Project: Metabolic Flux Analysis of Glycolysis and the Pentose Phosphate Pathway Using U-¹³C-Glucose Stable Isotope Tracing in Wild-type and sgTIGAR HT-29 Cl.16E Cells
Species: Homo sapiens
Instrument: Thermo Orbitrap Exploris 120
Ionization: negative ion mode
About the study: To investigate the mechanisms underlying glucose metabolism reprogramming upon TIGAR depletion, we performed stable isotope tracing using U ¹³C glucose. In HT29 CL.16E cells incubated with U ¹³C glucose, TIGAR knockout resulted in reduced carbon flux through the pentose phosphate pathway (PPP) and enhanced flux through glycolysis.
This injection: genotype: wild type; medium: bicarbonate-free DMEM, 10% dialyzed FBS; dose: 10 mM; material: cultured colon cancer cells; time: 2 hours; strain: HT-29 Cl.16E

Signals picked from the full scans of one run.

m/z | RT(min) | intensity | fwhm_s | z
173.0092 | 5.93 | 1.2e6 | 3 | 1
132.0294 | 5.93 | 1.1e6 | 3 | -
87.0362 | 5.93 | 1.0e6 | 2 | -
111.0088 | 5.93 | 1.0e6 | 2 | -
88.0396 | 5.93 | 9.2e5 | 2 | -
131.0261 | 5.93 | 9.1e5 | 2 | -
114.0189 | 5.93 | 3.9e5 | 2 | -
178.0259 | 5.93 | 2.6e5 | 2 | -
89.0429 | 5.93 | 2.4e5 | 3 | -
73.0206 | 5.94 | 6.1e5 | 2 | -
296.0565 | 5.94 | 6.0e5 | 2 | -
72.0172 | 5.94 | 5.3e5 | 4 | -
732.0475 | 5.94 | 2.1e5 | 2 | 1
74.0239 | 5.94 | 2.0e5 | 3 | -
116.9286 | 5.95 | 3.6e5 | 5 | -
365.5200 | 5.95 | 2.6e5 | 2 | 2
342.8954 | 5.96 | 2.3e5 | 6 | -
200.9546 | 5.96 | 2.1e5 | 6 | -
119.0171 | 5.96 | 1.8e5 | 2 | -
362.0507 | 5.96 | 2.5e5 | 2 | -
194.9059 | 5.97 | 5.6e5 | 3 | -
282.9577 | 5.97 | 5.0e5 | 6 | 1
146.9660 | 5.97 | 3.6e5 | 3 | -
364.9607 | 5.97 | 2.5e5 | 6 | -
134.8947 | 5.97 | 4.0e5 | 7 | -
195.0331 | 5.97 | 2.2e5 | 2 | -
112.0517 | 5.98 | 1.1e6 | 3 | -
134.0472 | 5.98 | 4.7e5 | 15 | -
201.0255 | 5.98 | 1.6e6 | 10 | -
138.9707 | 5.98 | 1.7e5 | 2 | -
178.9727 | 5.99 | 3.4e5 | 17 | -
387.1174 | 5.99 | 5.5e5 | 3 | 1
567.0868 | 5.99 | 3.4e5 | 2 | -
130.0874 | 5.99 | 2.9e5 | 8 | -
766.1269 | 5.99 | 2.7e5 | 4 | 1
583.0608 | 5.99 | 2.5e5 | 2 | 1
744.1448 | 5.99 | 1.7e5 | 6 | -
89.0244 | 6.00 | 9.3e5 | 4 | -
239.0166 | 6.00 | 4.6e5 | 4 | -
728.1711 | 6.00 | 3.4e5 | 7 | -
851.2161 | 6.00 | 3.2e5 | 6 | -
545.1048 | 6.00 | 2.9e5 | 8 | 1
289.0331 | 6.00 | 2.3e5 | 2 | -
118.0138 | 6.01 | 1.4e6 | 3 | -
116.0071 | 6.01 | 1.0e6 | 5 | -
203.0673 | 6.01 | 9.3e5 | 1 | -
137.0277 | 6.01 | 9.0e5 | 8 | 1
202.0788 | 6.01 | 8.7e5 | 5 | 1
132.0303 | 6.01 | 7.0e5 | 2 | -
146.0459 | 6.01 | 2.1e5 | 5 | -
280.0356 | 6.01 | 8.9e5 | 6 | -
646.1677 | 6.01 | 8.1e5 | 5 | 1
425.1460 | 6.01 | 3.3e5 | 4 | 1
1012.2993 | 6.01 | 2.9e5 | 4 | 1
690.2164 | 6.01 | 2.9e5 | 6 | -
120.0125 | 6.01 | 2.8e5 | 5 | -
90.0278 | 6.01 | 1.7e5 | 6 | -
219.5625 | 6.01 | 1.7e5 | 3 | -
791.2781 | 6.01 | 1.5e6 | 3 | 1
145.0619 | 6.01 | 1.5e6 | 2 | 1
196.0364 | 6.01 | 6.1e5 | 2 | -
88.0404 | 6.01 | 5.6e5 | 7 | 1
203.0866 | 6.01 | 5.1e5 | 5 | -
996.3258 | 6.01 | 3.5e5 | 4 | 1
201.0710 | 6.01 | 3.0e5 | 5 | 1
548.1909 | 6.01 | 2.8e5 | 3 | 1
192.0617 | 6.01 | 2.7e5 | 2 | -
631.1975 | 6.01 | 2.6e5 | 6 | 1
1034.2815 | 6.01 | 1.9e5 | 2 | 1
914.3228 | 6.01 | 1.7e5 | 4 | 1
172.0008 | 6.01 | 1.7e5 | 2 | -
169.0464 | 6.02 | 1.3e6 | 2 | 1
813.2605 | 6.02 | 9.1e5 | 5 | 1
122.9853 | 6.02 | 8.3e5 | 4 | -
829.2338 | 6.02 | 5.8e5 | 5 | 1
73.0407 | 6.02 | 2.9e5 | 2 | -
153.0306 | 6.02 | 1.9e5 | 2 | -
89.0244 | 6.02 | 1.1e6 | 3 | -
128.0354 | 6.02 | 6.1e5 | 5 | -
974.3439 | 6.02 | 4.0e5 | 4 | 1
119.0171 | 6.02 | 3.6e5 | 6 | -
113.0155 | 6.02 | 3.4e5 | 10 | -
246.0205 | 6.02 | 1.7e5 | 5 | -
185.0567 | 6.03 | 8.1e5 | 2 | 1
408.0117 | 6.03 | 6.6e5 | 3 | 1
195.0331 | 6.03 | 5.9e5 | 6 | -
197.0398 | 6.03 | 4.6e5 | 3 | -
159.0775 | 6.03 | 3.0e5 | 2 | -
731.2570 | 6.03 | 2.7e5 | 3 | -
895.2631 | 6.03 | 2.0e5 | 6 | 1
360.5279 | 6.03 | 1.9e5 | 2 | -
132.0303 | 6.04 | 1.7e6 | 2 | -
111.0088 | 6.04 | 1.5e6 | 5 | -
196.0365 | 6.04 | 6.3e5 | 4 | -
668.1503 | 6.04 | 2.6e5 | 7 | 1
630.1939 | 6.04 | 1.1e6 | 6 | -
73.0206 | 6.04 | 4.8e5 | 3 | -
147.0299 | 6.05 | 1.9e5 | 10 | -
933.2189 | 6.05 | 1.7e5 | 7 | -
712.1972 | 6.05 | 4.8e5 | 7 | 1
175.0360 | 6.06 | 5.5e5 | 2 | 1
135.0403 | 6.06 | 3.3e5 | 2 | 1
154.0622 | 6.06 | 2.8e5 | 5 | 1
327.0704 | 6.06 | 2.0e5 | 2 | -
112.0517 | 6.06 | 1.0e6 | 7 | -
246.0732 | 6.06 | 2.9e5 | 2 | -
134.0472 | 6.06 | 3.7e5 | 5 | -
480.9820 | 6.06 | 2.8e5 | 3 | 1
204.9883 | 6.07 | 2.3e5 | 11 | -
750.1531 | 6.07 | 3.0e5 | 6 | -
551.1130 | 6.07 | 2.6e5 | 6 | 1
529.1310 | 6.08 | 5.6e5 | 9 | 1
567.0868 | 6.08 | 3.1e5 | 6 | -
203.0230 | 6.08 | 2.3e5 | 2 | -
122.9853 | 6.08 | 4.3e5 | 1 | -
201.0255 | 6.09 | 1.7e6 | 5 | -
259.0224 | 6.10 | 1.2e6 | 4 | 1
583.0608 | 6.11 | 1.8e5 | 6 | 1
71.0139 | 6.11 | 1.3e6 | 3 | -
134.8947 | 6.11 | 2.0e5 | 2 | -
489.9936 | 6.12 | 2.1e5 | 3 | -
196.0365 | 6.12 | 3.8e5 | 1 | -
201.0255 | 6.13 | 1.6e6 | 2 | -
194.9058 | 6.13 | 1.8e5 | 3 | -
319.0436 | 6.13 | 3.2e5 | 2 | -
203.0148 | 6.13 | 1.7e5 | 3 | -
349.0541 | 6.14 | 2.7e5 | 2 | 1
197.0398 | 6.15 | 5.0e5 | 4 | -
289.1154 | 6.15 | 2.2e5 | 3 | 1
271.1049 | 6.15 | 1.7e5 | 2 | -
112.0517 | 6.15 | 8.3e5 | 1 | -
439.0962 | 6.15 | 2.6e5 | 3 | 1
516.1068 | 6.15 | 6.1e5 | 2 | 1
196.0365 | 6.16 | 1.5e6 | 2 | -
136.0243 | 6.16 | 1.2e6 | 1 | -
197.0399 | 6.16 | 1.1e6 | 1 | -
113.0155 | 6.16 | 8.5e5 | 1 | -
115.0222 | 6.16 | 6.3e5 | 1 | -
173.0092 | 6.16 | 5.6e5 | 1 | -
236.9880 | 6.16 | 5.2e5 | 3 | -
89.0244 | 6.16 | 5.0e5 | 16 | -
114.0188 | 6.16 | 4.1e5 | 2 | -
175.0159 | 6.16 | 1.9e5 | 1 | -
216.9094 | 6.16 | 8.0e5 | 1 | -
174.9374 | 6.16 | 7.4e5 | 1 | -
112.0122 | 6.16 | 6.5e5 | 3 | -
275.0077 | 6.16 | 2.1e5 | 1 | -
363.0099 | 6.16 | 1.7e5 | 1 | -
134.8947 | 6.17 | 6.1e5 | 2 | -
118.9421 | 6.17 | 1.8e5 | 3 | -
112.0517 | 6.17 | 8.2e5 | 3 | -
196.8853 | 6.17 | 6.6e5 | 1 | -
116.9286 | 6.17 | 6.3e5 | 7 | -
377.9936 | 6.17 | 4.2e5 | 2 | -
168.9893 | 6.17 | 3.3e5 | 7 | -
79.9573 | 6.17 | 2.0e5 | 2 | -
195.9269 | 6.17 | 2.0e5 | 1 | -
216.9094 | 6.18 | 1.7e6 | 2 | -
259.8394 | 6.18 | 1.3e6 | 1 | -
179.8826 | 6.18 | 7.0e5 | 2 | -
97.9595 | 6.18 | 4.5e5 | 2 | -
456.8080 | 6.18 | 3.2e5 | 2 | -
295.8936 | 6.18 | 3.1e5 | 2 | -
617.8916 | 6.18 | 3.0e5 | 2 | -
336.8590 | 6.18 | 2.9e5 | 2 | -
497.9427 | 6.18 | 2.2e5 | 2 | -
136.8917 | 6.18 | 2.2e5 | 5 | -
519.9243 | 6.18 | 2.1e5 | 2 | -
196.9316 | 6.18 | 2.1e5 | 1 | -
393.0106 | 6.18 | 1.7e5 | 3 | -
196.8853 | 6.18 | 7.2e5 | 1 | -
358.8409 | 6.18 | 1.7e5 | 2 | -
174.9374 | 6.19 | 1.0e6 | 2 | -
588.0750 | 6.19 | 8.3e5 | 2 | 1
249.0382 | 6.19 | 6.2e5 | 2 | -
599.1119 | 6.19 | 4.2e5 | 2 | 1
243.0180 | 6.19 | 3.9e5 | 2 | -
200.9452 | 6.19 | 3.3e5 | 4 | -
260.8733 | 6.19 | 2.7e5 | 2 | -
252.9148 | 6.19 | 2.3e5 | 2 | -
594.0952 | 6.19 | 1.3e6 | 2 | 1
294.9935 | 6.19 | 6.5e5 | 3 | -
134.8947 | 6.19 | 6.0e5 | 3 | -
196.8949 | 6.19 | 3.3e5 | 2 | -
593.0918 | 6.19 | 3.3e5 | 2 | -
297.0003 | 6.19 | 2.6e5 | 3 | -
293.9972 | 6.19 | 2.0e5 | 3 | -
196.0365 | 6.20 | 1.5e6 | 1 | -
197.0398 | 6.20 | 1.1e6 | 1 | -
112.0122 | 6.20 | 9.2e5 | 1 | -
113.0155 | 6.20 | 7.4e5 | 1 | -
146.0459 | 6.20 | 6.6e5 | 1 | -
115.0222 | 6.20 | 6.1e5 | 1 | -
173.0092 | 6.20 | 5.9e5 | 1 | -
116.0256 | 6.20 | 5.5e5 | 1 | -
87.0087 | 6.20 | 5.2e5 | 1 | -
114.0189 | 6.20 | 4.2e5 | 1 | -
129.0194 | 6.20 | 2.8e5 | 1 | 1
282.9483 | 6.20 | 2.0e5 | 4 | -
236.9880 | 6.20 | 6.4e5 | 3 | -
235.9916 | 6.20 | 1.8e5 | 2 | -
136.0243 | 6.21 | 9.7e5 | 3 | -
71.0139 | 6.21 | 6.3e5 | 4 | -
137.0277 | 6.21 | 2.5e5 | 2 | -
88.0404 | 6.21 | 2.0e5 | 2 | -
146.9660 | 6.21 | 3.3e5 | 2 | -
282.9577 | 6.21 | 2.0e5 | 2 | -
193.0264 | 6.22 | 1.8e6 | 2 | -
241.0595 | 6.23 | 7.2e5 | 3 | 1
631.9415 | 6.24 | 2.1e5 | 2 | -
211.0013 | 6.24 | 4.0e5 | 2 | -
216.0181 | 6.24 | 2.6e5 | 2 | -
716.0403 | 6.24 | 2.1e5 | 4 | 1
196.0365 | 6.25 | 1.0e6 | 4 | -
614.9777 | 6.25 | 7.2e5 | 6 | 1
647.9166 | 6.25 | 3.0e5 | 2 | -
308.9783 | 6.25 | 3.0e5 | 3 | -
727.2115 | 6.25 | 1.9e5 | 1 | -
788.9789 | 6.25 | 1.8e5 | 3 | -
356.9898 | 6.25 | 1.8e5 | 2 | -
96.9601 | 6.25 | 1.9e6 | 3 | -
549.9398 | 6.25 | 1.1e6 | 6 | 1
187.9957 | 6.25 | 9.3e5 | 2 | -
781.4558 | 6.25 | 9.2e5 | 3 | 2
236.0234 | 6.25 | 7.0e5 | 2 | -
278.8717 | 6.25 | 5.0e5 | 4 | -
541.4567 | 6.25 | 4.7e5 | 3 | 2
554.9564 | 6.25 | 4.1e5 | 5 | 1
312.4638 | 6.25 | 3.2e5 | 5 | -
669.9694 | 6.25 | 3.2e5 | 3 | 1
508.0123 | 6.25 | 3.1e5 | 4 | -
471.0187 | 6.25 | 2.9e5 | 4 | -
395.9134 | 6.25 | 2.6e5 | 3 | -
447.9914 | 6.25 | 2.4e5 | 4 | -
203.0822 | 6.25 | 2.3e5 | 5 | -
184.9857 | 6.25 | 2.1e5 | 2 | -
158.9391 | 6.25 | 2.0e5 | 4 | -
724.2015 | 6.25 | 1.9e5 | 2 | -
304.9719 | 6.25 | 1.8e5 | 3 | -
712.1611 | 6.25 | 1.8e5 | 2 | -
218.0129 | 6.25 | 1.8e5 | 2 | -
115.0037 | 6.25 | 1.9e6 | 8 | -
528.4582 | 6.25 | 1.8e6 | 3 | 1
508.9984 | 6.25 | 1.7e6 | 5 | -
609.9609 | 6.25 | 1.6e6 | 6 | -
427.0257 | 6.25 | 8.4e5 | 5 | 1
794.9520 | 6.25 | 8.4e5 | 3 | 2
521.9901 | 6.25 | 7.8e5 | 2 | 2
792.4438 | 6.25 | 6.0e5 | 3 | 2
711.0227 | 6.25 | 4.7e5 | 5 | -
533.4756 | 6.25 | 4.5e5 | 3 | -
607.9246 | 6.25 | 4.5e5 | 4 | -
345.0089 | 6.25 | 4.5e5 | 7 | -
1034.9529 | 6.25 | 3.8e5 | 4 | -
798.4587 | 6.25 | 3.7e5 | 2 | 2
805.9424 | 6.25 | 3.7e5 | 3 | 2
539.4491 | 6.25 | 3.5e5 | 3 | -
542.4579 | 6.25 | 3.3e5 | 4 | 1
521.4873 | 6.25 | 2.5e5 | 3 | -
284.9782 | 6.25 | 2.4e5 | 2 | -
260.8608 | 6.25 | 2.4e5 | 4 | -
88.0404 | 6.25 | 2.2e5 | 4 | -
184.0102 | 6.25 | 2.1e5 | 2 | -
314.9721 | 6.25 | 2.0e5 | 2 | -
157.0357 | 6.25 | 1.8e5 | 4 | -
311.4692 | 6.25 | 1.8e5 | 3 | -
266.9824 | 6.26 | 9.4e5 | 3 | 2
466.0021 | 6.26 | 7.6e5 | 4 | 1
591.9930 | 6.26 | 6.8e5 | 4 | -
545.9683 | 6.26 | 4.2e5 | 5 | 1
346.0557 | 6.26 | 3.5e5 | 3 | -
135.0442 | 6.26 | 2.8e5 | 2 | -
803.4357 | 6.26 | 2.8e5 | 5 | -
804.4351 | 6.26 | 2.7e5 | 2 | 2
689.0545 | 6.26 | 2.5e5 | 6 | -
611.9583 | 6.26 | 2.3e5 | 5 | -
303.4584 | 6.26 | 2.0e5 | 2 | -
550.9852 | 6.26 | 1.8e5 | 4 | -
408.0117 | 6.26 | 1.8e5 | 4 | -
158.9256 | 6.26 | 1.8e5 | 5 | -
396.9165 | 6.26 | 1.8e5 | 4 | -
882.9434 | 6.26 | 1.7e5 | 2 | -
302.4640 | 6.26 | 1.7e5 | 4 | -
217.0030 | 6.26 | 1.8e6 | 8 | 1
202.0788 | 6.26 | 1.6e6 | 5 | -
202.0263 | 6.26 | 1.0e6 | 4 | 1
565.9553 | 6.26 | 6.4e5 | 4 | -
786.4725 | 6.26 | 6.3e5 | 2 | 2
590.9887 | 6.26 | 6.3e5 | 4 | -
265.4819 | 6.26 | 4.6e5 | 3 | -
265.1479 | 6.26 | 3.7e5 | 4 | -
796.4531 | 6.26 | 3.4e5 | 4 | 2
304.4707 | 6.26 | 2.5e5 | 4 | -
267.4882 | 6.26 | 2.0e5 | 3 | -
809.4507 | 6.26 | 2.0e5 | 4 | -
547.9437 | 6.26 | 1.9e5 | 3 | -
543.9663 | 6.26 | 1.8e5 | 4 | -
74.0247 | 6.26 | 1.7e5 | 2 | -
510.0019 | 6.27 | 1.4e6 | 5 | -
203.0866 | 6.27 | 8.7e5 | 5 | -
197.0398 | 6.27 | 8.5e5 | 3 | -
783.9644 | 6.27 | 8.0e5 | 4 | 2
625.9347 | 6.27 | 5.5e5 | 7 | 1
538.9479 | 6.27 | 5.1e5 | 4 | 1
194.0297 | 6.27 | 4.5e5 | 3 | -
562.9059 | 6.27 | 4.1e5 | 5 | -
136.0540 | 6.27 | 3.2e5 | 5 | -
1039.9698 | 6.27 | 2.7e5 | 4 | 1
235.9737 | 6.27 | 2.6e5 | 5 | -
612.9405 | 6.27 | 2.5e5 | 3 | -
534.9806 | 6.27 | 2.1e5 | 4 | -
1035.9551 | 6.27 | 2.1e5 | 4 | -
608.9732 | 6.27 | 1.8e5 | 4 | -
535.9476 | 6.27 | 1.7e5 | 2 | -
817.4341 | 6.27 | 1.7e5 | 4 | -
529.9645 | 6.27 | 3.8e5 | 3 | -
630.9515 | 6.27 | 3.4e5 | 5 | -
797.4598 | 6.27 | 3.0e5 | 4 | 2
296.8822 | 6.27 | 3.0e5 | 4 | -
543.9444 | 6.27 | 2.5e5 | 9 | -
570.9719 | 6.27 | 2.2e5 | 4 | -
430.0355 | 6.27 | 1.7e5 | 4 | -
610.9634 | 6.28 | 4.7e5 | 6 | -
803.9370 | 6.28 | 2.2e5 | 5 | 1
579.4547 | 6.28 | 1.7e5 | 2 | -
712.0255 | 6.28 | 1.8e5 | 4 | -
534.9717 | 6.28 | 1.7e5 | 4 | -
816.9362 | 6.28 | 1.7e5 | 5 | -
402.9949 | 6.29 | 1.7e5 | 5 | -
194.0298 | 6.29 | 4.7e5 | 3 | -
603.9566 | 6.29 | 3.1e5 | 5 | -
532.9872 | 6.30 | 9.3e5 | 10 | -
197.0398 | 6.30 | 9.2e5 | 6 | -
88.0404 | 6.30 | 2.0e5 | 2 | -
195.0331 | 6.30 | 1.1e6 | 12 | -
113.0155 | 6.30 | 6.5e5 | 5 | -
814.4284 | 6.30 | 1.9e5 | 5 | 2
196.8949 | 6.31 | 5.6e5 | 6 | -
691.9643 | 6.31 | 2.4e5 | 11 | 1
112.0122 | 6.31 | 7.6e5 | 8 | -
533.9906 | 6.31 | 2.9e5 | 9 | -
476.5194 | 6.31 | 2.8e5 | 4 | 2
168.9894 | 6.32 | 4.2e5 | 10 | -
175.0159 | 6.32 | 2.1e5 | 8 | -
112.0517 | 6.33 | 8.1e5 | 8 | -
247.0572 | 6.33 | 7.4e5 | 3 | 1
173.0092 | 6.33 | 5.4e5 | 7 | -
304.0609 | 6.33 | 2.2e5 | 4 | -
196.0365 | 6.33 | 1.2e6 | 8 | -
447.0626 | 6.33 | 8.5e5 | 4 | 1
113.0155 | 6.33 | 6.4e5 | 7 | -
429.0938 | 6.33 | 2.6e5 | 4 | 1
113.0357 | 6.33 | 2.5e5 | 3 | -
132.0303 | 6.33 | 1.9e5 | 3 | -
429.0830 | 6.33 | 1.7e5 | 2 | -
254.9912 | 6.34 | 1.2e6 | 2 | 1
115.0222 | 6.34 | 5.4e5 | 11 | -
114.0189 | 6.34 | 4.4e5 | 12 | -
116.0256 | 6.34 | 4.3e5 | 12 | -
129.0194 | 6.34 | 2.5e5 | 7 | -
469.0445 | 6.34 | 2.4e5 | 5 | -
88.0404 | 6.34 | 2.2e5 | 2 | -
185.0568 | 6.34 | 1.8e5 | 2 | -
360.0483 | 6.34 | 1.8e5 | 2 | -
437.9915 | 6.34 | 1.7e5 | 2 | -
272.0889 | 6.34 | 1.9e5 | 3 | -
386.0333 | 6.35 | 1.8e6 | 2 | 1
194.0298 | 6.35 | 4.9e5 | 3 | -
294.9934 | 6.36 | 3.2e5 | 6 | -
194.9058 | 6.36 | 9.5e5 | 6 | -
168.9893 | 6.36 | 3.6e5 | 2 | -
554.9691 | 6.36 | 2.3e5 | 7 | 1
88.0404 | 6.37 | 2.1e5 | 2 | -
650.1556 | 6.37 | 1.9e5 | 3 | -
96.9696 | 6.37 | 9.2e5 | 2 | -
88.9880 | 6.37 | 6.1e5 | 3 | -
187.9957 | 6.37 | 3.6e5 | 3 | -
631.9562 | 6.37 | 1.9e5 | 6 | -
303.0834 | 6.38 | 1.2e6 | 3 | 1
549.9524 | 6.38 | 5.5e5 | 9 | -
173.0091 | 6.38 | 4.1e5 | 4 | -
288.9496 | 6.38 | 4.0e5 | 7 | -
236.9880 | 6.38 | 4.3e5 | 9 | -
647.9313 | 6.38 | 1.9e5 | 7 | 1
171.9106 | 6.39 | 3.3e5 | 6 | -
194.9058 | 6.39 | 1.1e6 | 2 | -
88.9880 | 6.39 | 6.7e5 | 4 | -
317.0991 | 6.39 | 5.2e5 | 3 | 1
117.0104 | 6.39 | 3.5e5 | 9 | -
88.0404 | 6.40 | 1.7e5 | 2 | -
243.0622 | 6.40 | 2.0e5 | 5 | 1
96.9696 | 6.41 | 7.8e5 | 2 | -
398.0252 | 6.41 | 2.4e5 | 2 | -
271.0572 | 6.42 | 6.5e5 | 4 | 1
112.0517 | 6.42 | 6.5e5 | 2 | -
275.0885 | 6.42 | 5.2e5 | 2 | 1
376.0432 | 6.42 | 4.3e5 | 2 | 1
115.0037 | 6.42 | 1.4e6 | 5 | -
272.8832 | 6.43 | 2.2e5 | 12 | -
289.0678 | 6.43 | 1.9e5 | 3 | -
